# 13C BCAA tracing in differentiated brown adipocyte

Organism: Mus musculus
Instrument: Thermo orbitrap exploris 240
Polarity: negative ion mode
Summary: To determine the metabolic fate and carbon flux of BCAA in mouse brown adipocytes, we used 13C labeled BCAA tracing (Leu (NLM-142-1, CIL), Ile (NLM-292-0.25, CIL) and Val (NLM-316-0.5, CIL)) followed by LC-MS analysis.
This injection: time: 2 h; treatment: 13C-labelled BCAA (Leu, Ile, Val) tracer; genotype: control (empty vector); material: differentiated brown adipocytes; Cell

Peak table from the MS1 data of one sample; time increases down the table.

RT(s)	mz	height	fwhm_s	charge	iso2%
345	155.0115	5.7e5	4	-	-
345	269.0879	5.4e5	13	1	-
345	333.1306	5.2e5	13	-	-
345	125.0244	5.0e5	5	-	-
345	128.0354	4.2e5	5	-	-
345	298.1145	3.5e5	8	-	-
345	261.0593	3.5e5	7	-	-
345	193.0354	2.5e5	15	-	-
345	268.0675	2.3e5	8	-	-
345	196.0016	2.2e5	8	-	-
345	335.0749	2.0e5	3	-	-
345	400.1279	1.4e5	4	-	-
345	260.9803	1.3e5	18	-	-
345	180.0777	1.3e5	5	-	-
345	279.0895	1.3e5	9	-	-
345	401.0752	1.2e5	4	-	-
345	97.0295	1.1e5	11	-	-
345	133.0143	9.8e4	16	-	-
345	126.0561	9.8e4	15	-	-
345	215.0672	9.6e4	5	-	-
345	199.0378	9.5e4	8	-	-
345	99.0451	9.3e4	6	-	-
345	277.0332	8.8e4	8	-	-
345	419.0571	8.8e4	8	-	-
345	147.0299	8.8e4	14	-	-
345	325.0714	8.3e4	10	-	-
345	286.0602	8.2e4	5	-	-
345	85.0295	8.0e5	9	-	-
345	225.0617	7.3e5	11	1	20
345	546.1725	6.8e5	9	-	-
345	321.0805	5.2e5	8	1	-
345	95.0138	4.8e5	9	-	-
345	245.0780	4.5e5	10	1	-
345	321.0680	4.4e5	7	1	20
345	481.1199	4.3e5	4	-	-
345	177.0405	3.7e5	8	-	-
345	222.0619	3.6e5	12	-	-
345	271.0672	3.4e5	8	-	-
345	83.0138	3.1e5	9	-	-
345	470.1085	3.0e5	3	-	-
345	337.0545	2.7e5	8	-	-
345	115.0401	2.1e5	13	-	-
345	153.0169	1.8e5	7	-	-
345	218.0063	1.8e5	9	-	-
345	205.0525	1.7e5	13	-	-
345	237.0617	1.7e5	15	-	-
345	99.0087	1.6e5	4	-	-
345	118.0510	1.6e5	7	-	-
345	184.0284	1.3e5	10	-	-
345	321.0132	1.3e5	4	-	-
345	243.0489	1.2e5	5	-	-
345	163.0248	1.1e5	13	-	-
345	242.0782	1.1e5	10	-	-
345	277.0242	1.1e5	3	-	-
345	419.0477	1.0e5	6	-	-
345	299.0984	1.0e5	5	-	-
345	135.9451	9.8e4	7	-	-
345	91.0037	9.5e4	10	-	-
345	425.1410	9.4e4	10	-	-
345	207.0445	8.5e4	7	-	-
345	340.0702	8.5e4	7	-	-
345	296.0989	8.3e4	6	-	-
345	167.0132	8.1e4	5	-	-
345	111.0088	7.3e4	9	-	-
346	221.0667	8.6e5	9	1	-
346	299.0063	5.8e5	9	-	-
346	283.0293	3.0e5	10	-	-
346	225.0517	2.7e5	4	-	-
346	165.0404	1.9e5	5	-	-
346	212.0177	1.9e5	4	-	-
346	360.0970	1.9e5	3	-	-
346	132.0302	1.8e5	4	-	-
346	381.0089	1.5e5	8	-	-
346	302.0497	1.4e5	4	-	-
346	207.0511	1.4e5	11	-	-
346	403.0708	1.4e5	7	-	-
346	129.0194	1.3e5	10	-	-
346	173.0567	1.3e5	3	-	-
346	159.0775	1.1e5	5	-	-
346	336.0240	1.1e5	7	-	-
346	201.0381	1.0e5	10	-	-
346	343.0495	7.2e4	5	-	-
346	425.0526	7.1e4	4	-	-
347	223.0200	5.1e5	9	-	-
347	337.0449	4.7e5	4	-	-
347	275.0541	3.3e5	16	-	-
347	305.0232	1.8e5	10	-	-
347	277.0510	1.5e5	5	-	-
347	403.0830	1.2e5	9	-	-
347	320.9972	1.2e5	7	-	-
347	365.0892	9.6e4	11	-	-
347	127.0013	8.8e4	11	-	-
348	342.0825	3.0e5	4	-	-
348	116.9725	1.1e5	8	-	-
348	294.1196	1.0e5	3	-	-
349	146.9660	8.9e5	3	-	-
349	288.0618	1.3e5	7	-	-
349	513.1550	1.1e5	3	-	-
349	354.0479	8.4e4	3	-	-
349	190.0371	7.3e4	15	-	-
350	119.0350	9.3e5	12	-	-
350	333.0917	3.8e5	4	1	-
350	136.0332	1.4e5	6	-	-
350	256.0677	7.1e4	3	-	-
350	220.0075	1.5e5	5	-	-
350	298.1605	1.2e5	7	1	-
351	155.0018	7.2e5	4	-	-
351	116.0354	3.5e5	5	1	21
351	315.0809	3.5e5	7	1	-
351	194.9058	1.4e5	6	-	-
351	213.0172	1.3e5	7	-	-
351	240.0362	1.1e5	6	-	-
351	278.0006	9.1e4	5	-	-
352	302.0730	8.0e5	8	1	-
352	197.0429	1.9e5	7	-	-
352	235.9536	1.6e5	5	-	-
352	143.9914	1.3e5	8	-	-
352	174.9924	1.1e5	13	-	-
353	262.9552	6.9e4	3	-	-
354	172.9579	1.8e5	8	-	-
354	162.9398	1.5e5	3	-	-
354	159.0298	1.3e5	11	-	-
355	252.8926	2.6e5	2	-	-
355	350.8689	1.6e5	2	-	-
355	158.9940	1.3e5	6	-	-
355	94.9806	1.0e5	8	-	-
355	235.1816	3.8e5	4	1	-
355	150.0422	2.2e5	6	-	-
356	238.0933	4.9e5	7	-	-
356	221.0308	4.9e5	4	-	-
356	337.0545	2.4e5	4	-	-
356	221.0667	2.3e5	22	-	-
356	235.9737	1.6e5	7	-	-
356	159.9652	1.5e5	15	-	-
356	181.0718	1.2e5	7	-	-
356	265.0750	1.0e5	8	-	-
356	233.0780	9.1e4	7	-	-
356	212.0331	7.9e4	2	-	-
356	278.0437	6.8e4	5	-	-
357	219.0655	1.1e6	4	-	-
357	139.9756	1.6e5	5	-	-
357	234.0846	1.4e5	5	-	-
357	787.7698	1.0e5	4	1	-
357	170.9702	9.4e4	5	-	-
357	690.7883	9.1e4	7	-	-
357	317.0426	8.7e4	4	-	-
357	394.8953	8.2e4	4	-	-
358	744.8534	9.1e5	4	-	-
358	452.9017	8.5e5	4	1	26
358	550.8783	8.3e5	4	1	33
358	338.9287	7.7e5	4	-	-
358	648.8553	7.2e5	4	1	44
358	784.7884	5.7e5	4	-	-
358	436.9061	5.4e5	4	-	-
358	356.9406	5.2e5	4	-	-
358	454.9174	5.0e5	4	-	-
358	187.0014	3.7e5	5	-	-
358	434.9478	3.5e5	4	-	-
358	786.7881	3.3e5	4	-	-
358	882.7655	2.8e5	4	-	-
358	552.8940	2.6e5	4	-	-
358	534.8835	2.4e5	4	-	-
358	240.9523	2.2e5	4	-	-
358	604.8659	2.2e5	4	-	-
358	650.8722	2.2e5	4	-	-
358	354.9240	2.1e5	4	-	-
358	203.0742	2.1e5	5	-	-
358	238.9940	2.0e5	6	-	-
358	532.9253	1.8e5	4	-	-
358	340.9268	1.7e5	4	-	-
358	884.7672	1.6e5	4	-	-
358	438.9041	1.5e5	4	-	-
358	203.0867	1.4e5	5	-	-
358	230.0436	1.4e5	4	-	-
358	299.0026	1.4e5	6	-	-
358	132.9465	1.1e5	4	-	-
358	690.8076	1.1e5	4	-	-
358	171.0065	1.0e5	5	-	-
358	606.8641	9.7e4	4	-	-
358	296.9188	9.0e4	4	-	-
358	412.9569	8.6e4	8	-	-
358	260.9596	7.3e4	6	-	-
359	392.8796	6.7e5	8	1	28
359	588.8344	6.0e5	5	1	42
359	490.8571	4.7e5	7	-	-
359	336.9712	4.3e5	5	-	-
359	210.9627	2.4e5	5	-	-
359	492.8549	2.1e5	7	-	-
359	137.9963	1.7e5	8	-	-
359	267.0907	1.5e5	5	-	-
359	314.9803	1.3e5	10	-	-
359	97.9774	1.3e5	5	-	-
359	216.0280	1.3e5	5	-	-
359	786.7661	1.0e5	6	-	-
359	884.7422	1.0e5	5	-	-
359	746.8319	1.0e5	4	-	-
359	258.9642	9.6e4	4	-	-
359	212.9574	7.6e4	7	-	-
359	510.8842	6.8e4	5	-	-
360	121.0885	1.1e6	15	-	-
360	179.0381	1.0e6	3	-	-
360	294.9031	7.0e5	10	1	26
360	221.0308	6.4e5	3	-	-
360	182.0571	6.1e5	3	-	-
360	207.0636	3.7e5	7	-	-
360	114.9803	1.9e5	10	-	-
360	688.7910	1.9e5	7	1	-
360	132.0667	1.2e5	4	-	-
360	172.0727	1.2e5	11	-	-
360	236.1657	9.9e4	7	-	-
361	158.9701	2.7e5	8	-	-
361	590.8139	1.2e5	9	-	-
361	448.8463	1.2e5	8	-	-
361	350.8690	2.2e5	6	-	-
361	394.8590	1.7e5	4	-	-
361	492.8366	1.5e5	5	-	-
361	432.8150	1.4e5	5	-	-
361	296.8824	1.1e5	5	-	-
361	530.7923	8.8e4	4	-	-
361	160.9494	8.3e4	6	-	-
361	116.9596	6.8e4	4	-	-
362	252.8925	3.3e5	6	-	-
362	334.8384	2.3e5	5	-	-
362	236.8612	2.3e5	5	-	-
363	171.0662	1.4e5	6	-	-
364	292.0611	3.2e5	7	1	4
364	376.9057	1.3e5	8	-	-
364	474.8831	7.0e4	8	-	-
364	432.8724	6.9e4	7	-	-
365	227.0674	3.6e5	7	1	-
365	162.9398	1.7e5	10	-	-
365	334.8958	1.5e5	7	-	-
365	318.8644	1.1e5	7	-	-
366	278.9292	2.3e5	8	-	-
366	236.9186	2.2e5	8	-	-
366	193.0717	1.4e5	3	-	-
366	220.8872	9.7e4	8	-	-
367	167.0210	1.3e5	3	-	-
368	515.1026	2.5e5	4	1	-
369	360.9317	1.2e5	9	1	14
369	318.9217	1.2e5	10	-	-
370	220.9446	1.6e5	13	-	-
371	165.0404	6.9e5	4	-	-
371	103.0037	1.6e5	8	-	-
371	400.9244	7.6e4	11	-	-
371	442.9351	7.2e4	11	-	-
372	262.9552	2.6e5	13	1	7
372	278.9865	8.1e4	13	-	-
372	149.0455	7.0e4	5	-	-
373	155.0018	5.9e5	18	-	-
373	344.9577	1.9e5	10	1	8
373	302.9478	1.4e5	10	-	-
373	193.9860	9.3e4	3	-	-
374	172.0251	2.8e5	3	-	-
374	143.9914	2.3e5	12	-	-
374	426.9611	1.3e5	9	1	8
374	166.0621	1.2e5	5	-	-
374	251.0773	9.5e4	6	-	-
374	508.9645	9.3e4	8	-	-
374	466.9538	9.1e4	8	-	-
374	101.9809	8.7e4	12	-	-
374	199.0361	7.0e4	3	-	-
375	345.0151	1.9e5	7	-	-
375	387.0258	1.4e5	7	1	-
375	384.9504	1.2e5	9	-	-
375	360.9891	1.1e5	10	-	-
375	299.0065	8.2e4	12	-	-
375	442.9925	7.1e4	8	-	-
376	246.9812	3.3e5	8	1	-
376	305.0233	2.4e5	8	1	-
376	263.0126	2.1e5	8	-	-
376	410.9870	1.4e5	7	1	-
376	286.9738	1.3e5	7	-	-
376	368.9764	1.1e5	7	-	-
376	450.9797	7.3e4	7	-	-
377	328.9845	2.2e5	7	1	-
377	492.9905	8.5e4	6	-	-
377	427.0185	7.9e4	6	-	-
377	200.0541	7.3e4	9	-	-
378	108.0122	4.5e5	3	-	-
378	223.0281	2.6e5	4	-	-
378	306.0403	3.9e5	3	1	-
378	354.0212	1.4e5	5	-	-
378	394.0139	7.6e4	6	-	-
378	328.0223	7.5e4	3	-	-
378	377.9823	7.4e4	5	-	-
378	311.9540	7.4e4	4	-	-
379	190.0156	1.1e6	4	1	4
379	272.0187	2.6e5	5	-	-
379	230.0081	1.5e5	4	-	-
379	361.0093	1.3e5	4	-	-
379	292.1040	1.0e5	3	-	-
379	163.0248	9.2e4	8	-	-
379	282.9773	8.6e4	3	-	-
379	112.0153	7.9e4	7	-	-
379	344.9781	7.2e4	4	-	-
379	75.0362	7.0e4	22	-	-
380	518.1022	8.5e5	3	1	7
380	281.9778	8.3e5	3	-	-
380	88.0403	7.9e5	3	-	-
380	361.1044	7.6e5	4	1	-
380	119.9761	6.0e5	3	-	-
380	286.0604	5.3e5	3	-	-
380	288.0760	4.3e5	4	-	-
380	120.0294	3.9e5	23	1	-
380	254.9882	3.5e5	3	-	-
380	321.0174	3.4e5	3	-	-
380	241.0100	3.2e5	3	-	-
380	305.0451	3.0e5	7	1	11
380	124.0074	3.0e5	3	-	-
380	279.0068	2.7e5	3	-	-
380	122.9758	2.2e5	3	-	-
380	295.0243	2.1e5	3	-	-
380	188.0023	1.9e5	4	-	-
380	324.0248	1.8e5	3	-	-
380	148.0050	1.7e5	4	-	-
380	410.0080	1.7e5	4	-	-
380	403.0200	1.4e5	3	-	-
380	154.0622	1.4e5	4	-	-
380	137.9867	1.2e5	3	-	-
380	540.0841	1.2e5	3	-	-
380	292.0835	1.2e5	3	-	-
380	153.9816	1.1e5	3	-	-
380	165.0529	1.1e5	18	-	-
380	205.9895	9.3e4	4	-	-
380	194.9860	9.2e4	4	-	-
380	336.9915	7.6e4	3	-	-
380	165.9711	7.5e4	4	-	-
380	76.0395	7.4e4	23	-	-
380	208.9850	6.9e4	3	-	-
380	183.0635	6.9e4	6	-	-
381	155.0018	6.3e5	7	1	-
381	311.0986	1.5e5	5	-	-
381	371.1191	1.2e5	5	-	-
381	165.0193	1.2e5	6	-	-
381	312.0113	1.2e5	6	-	-
381	295.9800	1.0e5	5	-	-
381	130.0510	9.4e4	4	-	-
381	249.0527	8.6e4	5	-	-
381	181.0479	7.4e4	6	-	-
382	315.0809	3.1e5	7	-	-
382	89.0437	2.6e5	5	-	-
382	235.9536	2.1e5	4	-	-
382	262.9552	1.3e5	3	-	-
382	197.0429	1.2e5	20	-	-
382	246.0592	9.9e4	3	-	-
382	240.0362	9.6e4	17	-	-
382	288.0619	9.0e4	6	-	-
382	126.9051	8.9e4	24	-	-
382	236.9529	7.0e4	4	-	-
382	194.9059	4.2e5	4	-	-
382	203.0286	2.4e5	3	-	-
382	116.9286	2.1e5	4	-	-
382	115.0037	1.8e5	2	-	-
382	327.0464	1.8e5	3	-	-
382	114.0197	1.5e5	2	-	-
382	123.9021	1.3e5	23	-	-
382	409.0491	1.1e5	3	-	-
383	204.9706	2.3e5	3	-	-
383	352.9451	1.4e5	2	-	-
384	134.0473	9.4e5	2	-	-
384	173.9574	2.1e5	2	-	-
384	516.9515	2.1e5	2	-	-
385	179.0381	9.9e5	7	-	-
385	416.0524	9.0e5	3	-	-
385	334.0499	7.5e5	6	-	-
385	143.9914	6.8e5	3	-	-
385	252.0466	6.1e5	3	-	-
385	606.9708	4.3e5	7	-	-
385	239.0772	3.9e5	5	-	-
385	194.9886	3.0e5	6	-	-
385	320.9972	2.7e5	7	-	-
385	234.0472	2.4e5	3	-	-
385	203.0914	1.5e5	6	-	-
386	553.0118	1.1e6	5	-	-
386	540.0776	1.1e6	3	-	-
386	709.9791	1.1e6	5	2	-
386	594.9901	7.9e5	5	-	-
386	171.0275	5.4e5	7	-	-
386	498.0557	5.0e5	3	-	-
386	792.4839	4.1e5	3	-	-
386	662.0621	3.2e5	4	-	-
386	580.0585	2.9e5	3	-	-
386	335.0341	2.6e5	4	-	-
386	127.9966	2.2e5	7	-	-
386	676.9931	2.0e5	4	-	-
386	815.9437	2.0e5	8	-	-
386	116.9725	2.0e5	6	-	-
386	648.4739	1.4e5	5	-	-
387	604.0149	9.6e5	3	-	-
387	627.9759	9.4e5	5	2	-
387	727.5214	8.3e5	3	-	-
387	698.4997	8.3e5	4	2	-
387	862.0045	8.3e5	3	-	-
387	203.0861	7.2e5	6	-	-
387	575.4958	7.1e5	5	-	-
387	879.5470	6.2e5	3	2	-
387	803.9630	6.1e5	4	-	-
387	885.9657	5.0e5	4	2	-
387	821.5049	4.9e5	3	-	-
